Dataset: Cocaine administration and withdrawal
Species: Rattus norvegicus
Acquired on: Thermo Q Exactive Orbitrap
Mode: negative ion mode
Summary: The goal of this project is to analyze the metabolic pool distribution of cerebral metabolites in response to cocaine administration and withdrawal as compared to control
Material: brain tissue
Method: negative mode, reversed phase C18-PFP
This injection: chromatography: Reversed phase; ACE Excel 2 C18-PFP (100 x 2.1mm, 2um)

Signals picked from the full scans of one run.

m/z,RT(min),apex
851.1,5.97,9.0e3
911.7,5.97,6.7e3
979.0,5.98,3.9e4
293.2,5.98,1.8e4
336.5,5.98,1.7e4
878.4,5.98,1.7e4
519.5,5.98,1.5e4
844.1,5.98,1.3e4
694.8,5.98,1.2e4
608.0,5.98,1.1e4
920.3,5.98,1.1e4
945.9,5.98,1.1e4
816.4,5.98,8.6e3
439.3,5.98,8.4e3
661.0,5.99,4.2e4
875.6,5.99,4.1e4
91.0,5.99,2.7e4
273.2,5.99,2.5e4
375.1,5.99,1.7e4
822.6,5.99,1.6e4
846.2,5.99,1.6e4
686.7,5.99,1.6e4
552.7,5.99,1.5e4
890.3,5.99,1.5e4
995.7,5.99,1.5e4
885.6,5.99,1.4e4
901.1,5.99,1.3e4
602.6,5.99,1.2e4
708.2,5.99,1.2e4
580.5,5.99,1.1e4
413.1,5.99,9.5e3
675.5,5.99,8.0e3
756.3,5.99,7.6e3
979.3,5.99,4.0e4
708.8,5.99,3.0e4
407.4,5.99,2.4e4
405.3,5.99,2.2e4
679.1,5.99,2.1e4
754.5,5.99,2.0e4
335.2,5.99,1.9e4
373.4,5.99,1.6e4
991.3,5.99,1.6e4
955.4,5.99,1.5e4
129.0,5.99,1.5e4
682.8,5.99,1.3e4
641.3,5.99,1.2e4
868.1,5.99,1.2e4
269.3,5.99,1.2e4
275.3,5.99,1.2e4
655.7,5.99,1.2e4
668.2,5.99,1.0e4
918.8,5.99,1.0e4
693.6,5.99,8.9e3
183.2,5.99,7.4e3
548.4,5.99,7.1e3
964.0,5.99,7.1e3
329.3,6.00,3.2e4
761.6,6.00,3.1e4
676.8,6.00,1.9e4
904.3,6.00,1.7e4
939.0,6.00,1.7e4
848.5,6.00,1.5e4
989.9,6.00,1.5e4
650.6,6.00,1.3e4
950.7,6.00,1.3e4
726.7,6.00,1.3e4
977.0,6.00,1.2e4
231.3,6.00,1.1e4
437.4,6.00,1.1e4
844.8,6.00,9.3e3
599.1,6.00,7.4e3
169.0,6.00,6.7e3
573.3,6.00,6.7e3
659.8,6.01,4.0e4
656.5,6.01,2.7e4
657.8,6.01,2.7e4
631.6,6.01,2.2e4
630.4,6.01,2.1e4
592.6,6.01,2.0e4
452.5,6.01,1.8e4
828.2,6.01,1.5e4
297.4,6.01,1.5e4
990.8,6.01,1.5e4
343.3,6.01,1.4e4
829.5,6.01,1.3e4
550.6,6.01,1.2e4
917.1,6.01,1.2e4
888.3,6.01,1.2e4
870.0,6.01,1.2e4
634.0,6.01,1.1e4
729.3,6.01,1.1e4
433.4,6.01,1.1e4
649.5,6.01,9.9e3
461.4,6.01,9.1e3
776.7,6.01,8.9e3
852.7,6.01,8.7e3
239.2,6.01,8.7e3
767.4,6.01,8.0e3
576.7,6.01,7.7e3
684.9,6.01,7.5e3
578.5,6.01,7.2e3
549.3,6.01,6.7e3
687.8,6.01,3.7e4
518.5,6.01,2.4e4
634.9,6.01,2.0e4
326.6,6.01,1.3e4
771.0,6.01,1.0e4
555.3,6.01,9.5e3
374.5,6.01,8.1e3
810.8,6.01,8.1e3
447.5,6.02,3.9e4
604.0,6.02,3.6e4
658.2,6.02,3.1e4
595.3,6.02,2.8e4
603.4,6.02,2.8e4
793.7,6.02,2.6e4
227.2,6.02,2.3e4
435.2,6.02,2.1e4
556.3,6.02,2.1e4
709.8,6.02,1.5e4
590.7,6.02,1.5e4
473.4,6.02,1.3e4
931.5,6.02,1.2e4
940.6,6.02,1.1e4
727.5,6.02,1.0e4
802.5,6.02,1.0e4
753.0,6.02,1.0e4
257.3,6.02,9.8e3
621.0,6.02,8.9e3
706.5,6.02,8.0e3
558.3,6.02,7.0e3
631.2,6.03,3.2e4
606.8,6.03,3.0e4
636.6,6.03,2.3e4
710.1,6.03,1.7e4
453.4,6.03,1.2e4
852.3,6.03,1.0e4
618.0,6.03,9.9e3
748.7,6.03,8.3e3
474.8,6.03,6.8e3
425.5,6.03,6.7e3
647.6,6.03,2.8e4
371.0,6.03,1.7e4
792.6,6.03,1.6e4
479.7,6.03,1.2e4
973.3,6.03,1.1e4
638.6,6.03,1.0e4
643.2,6.03,9.9e3
965.6,6.03,9.5e3
557.9,6.03,9.0e3
410.5,6.03,8.9e3
753.6,6.03,8.2e3
577.6,6.03,8.1e3
545.4,6.03,7.0e3
876.7,6.04,2.9e4
817.4,6.04,2.0e4
679.1,6.04,1.8e4
498.6,6.04,1.4e4
939.5,6.04,1.3e4
847.7,6.04,1.3e4
801.5,6.04,1.2e4
829.1,6.04,1.2e4
695.3,6.04,1.1e4
677.7,6.04,1.1e4
713.7,6.04,9.6e3
652.0,6.04,9.3e3
957.4,6.04,9.0e3
865.6,6.04,8.6e3
501.1,6.04,8.2e3
250.3,6.04,8.1e3
991.9,6.04,7.5e3
934.9,6.04,7.4e3
807.4,6.05,2.9e4
325.3,6.05,2.2e4
953.3,6.05,1.8e4
185.0,6.05,1.5e4
800.0,6.05,1.4e4
917.5,6.05,1.3e4
941.8,6.05,1.3e4
971.8,6.05,9.9e3
967.6,6.05,9.1e3
970.4,6.05,8.3e3
771.5,6.05,7.6e3
681.0,6.05,7.4e3
457.4,6.05,7.3e3
747.4,6.05,6.8e3
181.0,6.05,6.7e3
781.8,6.06,2.4e4
803.8,6.06,1.8e4
327.3,6.06,1.3e4
856.7,6.06,1.2e4
989.6,6.06,1.1e4
850.6,6.06,9.4e3
907.1,6.06,9.0e3
591.3,6.06,8.0e3
587.3,6.06,7.6e3
711.8,6.06,7.5e3
622.8,6.06,7.3e3
746.5,6.06,7.1e3
429.4,6.06,2.1e4
887.4,6.06,1.7e4
805.3,6.06,1.6e4
932.0,6.06,1.4e4
929.8,6.06,1.1e4
845.0,6.06,1.1e4
956.6,6.06,1.0e4
705.3,6.06,7.0e3
927.6,6.06,6.7e3
901.5,6.07,1.3e4
946.2,6.07,1.1e4
900.1,6.07,1.1e4
364.3,6.07,1.0e4
919.3,6.07,9.5e3
787.6,6.07,8.7e3
370.0,6.07,8.3e3
626.5,6.07,7.2e3
782.6,6.08,2.1e4
925.0,6.08,1.1e4
847.0,6.08,1.0e4
943.7,6.08,8.7e3
750.9,6.08,8.1e3
311.3,6.08,3.3e4
435.0,6.08,3.2e4
886.6,6.08,1.4e4
278.3,6.08,1.4e4
635.8,6.08,1.2e4
879.2,6.08,1.1e4
869.5,6.08,1.1e4
590.2,6.08,1.1e4
845.5,6.08,1.0e4
868.5,6.08,1.0e4
686.2,6.08,8.8e3
839.2,6.08,8.7e3
619.6,6.08,8.0e3
958.4,6.08,8.0e3
996.9,6.08,7.8e3
610.2,6.08,7.4e3
343.2,6.09,2.5e4
863.7,6.09,1.9e4
885.6,6.09,1.3e4
199.1,6.09,1.2e4
954.5,6.09,1.0e4
298.4,6.09,9.9e3
654.9,6.09,9.7e3
250.6,6.09,9.7e3
348.4,6.09,9.6e3
643.0,6.09,9.5e3
944.5,6.09,9.3e3
431.4,6.09,8.5e3
123.0,6.09,7.4e3
864.6,6.10,2.1e4
930.7,6.10,1.6e4
527.4,6.10,1.5e4
942.9,6.10,1.1e4
795.2,6.10,1.1e4
783.5,6.10,9.1e3
989.1,6.10,8.3e3
804.4,6.11,2.1e4
910.4,6.11,1.5e4
883.4,6.11,1.2e4
625.4,6.11,1.2e4
907.7,6.11,1.1e4
915.6,6.11,1.0e4
994.0,6.11,9.9e3
340.7,6.11,9.7e3
940.9,6.11,8.1e3
975.2,6.11,7.2e3
422.7,6.11,6.9e3
748.3,6.11,6.8e3
935.1,6.11,6.7e3
267.3,6.11,3.8e4
978.7,6.11,2.1e4
903.8,6.11,2.0e4
800.4,6.11,1.7e4
932.3,6.11,1.4e4
966.6,6.11,1.2e4
908.4,6.11,1.2e4
923.7,6.11,9.9e3
686.5,6.11,9.7e3
931.3,6.11,9.6e3
385.1,6.11,9.3e3
898.6,6.11,8.0e3
667.6,6.11,7.4e3
378.7,6.11,7.4e3
867.7,6.11,6.9e3
916.3,6.12,2.1e4
754.7,6.12,1.6e4
656.3,6.12,1.2e4
630.2,6.12,9.9e3
947.0,6.12,9.7e3
354.5,6.12,9.5e3
425.3,6.12,9.3e3
953.7,6.12,9.1e3
779.9,6.12,8.2e3
893.2,6.12,7.7e3
929.1,6.12,7.5e3
694.7,6.12,7.5e3
989.8,6.13,1.6e4
889.7,6.13,1.4e4
885.2,6.13,1.1e4
856.1,6.13,1.0e4
981.6,6.13,6.9e3
626.4,6.13,6.8e3
657.2,6.14,2.0e4
859.4,6.14,1.4e4
964.2,6.14,1.1e4
858.2,6.14,1.0e4
956.9,6.14,9.6e3
870.3,6.14,8.8e3
838.5,6.14,8.0e3
662.8,6.14,3.4e4
902.9,6.14,2.3e4
979.6,6.14,1.5e4
724.5,6.14,1.4e4
840.1,6.14,1.2e4
352.6,6.14,1.2e4
771.9,6.14,1.1e4
356.2,6.14,8.3e3
878.2,6.15,1.5e4
888.2,6.15,1.5e4
860.1,6.15,1.4e4
726.6,6.15,1.4e4
917.6,6.15,1.3e4
792.4,6.15,1.3e4
758.5,6.15,1.1e4
848.1,6.15,1.1e4
697.5,6.15,1.1e4
869.3,6.15,9.0e3
927.6,6.15,8.6e3
897.5,6.15,7.4e3
618.7,6.15,7.0e3
818.2,6.16,4.0e4
789.8,6.16,3.4e4
804.1,6.16,2.1e4
872.3,6.16,1.9e4
891.5,6.16,1.6e4
661.9,6.16,1.4e4
951.4,6.16,1.3e4
926.0,6.16,1.2e4
465.4,6.16,1.0e4
764.7,6.16,9.6e3
698.5,6.16,9.4e3
841.7,6.16,9.4e3
775.6,6.16,8.1e3
987.7,6.16,7.8e3
862.3,6.16,7.2e3
790.5,6.16,2.6e4
615.5,6.16,2.3e4
822.2,6.16,1.8e4
978.3,6.16,1.6e4
810.5,6.16,1.4e4
776.9,6.16,1.4e4
882.2,6.16,1.3e4
880.5,6.16,1.1e4
849.1,6.16,1.1e4
816.2,6.16,9.2e3
965.2,6.16,8.7e3
788.9,6.16,8.4e3
668.8,6.16,8.1e3
636.4,6.16,8.1e3
943.4,6.16,7.8e3
523.2,6.16,7.0e3
894.9,6.16,7.0e3
682.2,6.16,7.0e3
882.7,6.17,1.4e4
881.5,6.17,1.3e4
637.3,6.17,9.3e3
970.1,6.17,7.8e3
287.3,6.17,7.4e3
720.6,6.18,1.4e4
722.6,6.18,1.3e4
721.6,6.18,1.3e4
673.6,6.18,1.0e4
912.2,6.18,9.5e3
781.6,6.18,6.7e3
914.7,6.19,3.5e4
393.2,6.19,3.0e4
378.8,6.19,2.3e4
889.3,6.19,2.0e4
877.8,6.19,2.0e4
659.8,6.19,2.0e4
422.7,6.19,1.7e4
696.5,6.19,1.7e4
979.1,6.19,1.4e4
723.6,6.19,1.1e4
930.1,6.19,1.1e4
777.4,6.19,9.3e3
944.4,6.19,8.5e3
998.5,6.19,7.5e3
750.6,6.19,6.7e3
915.2,6.19,2.6e4
856.5,6.19,1.7e4
699.6,6.19,1.4e4
847.6,6.19,1.2e4
989.2,6.19,1.1e4
995.9,6.19,1.1e4
725.6,6.19,1.1e4
925.5,6.19,1.1e4
729.6,6.19,9.0e3
665.3,6.19,8.6e3
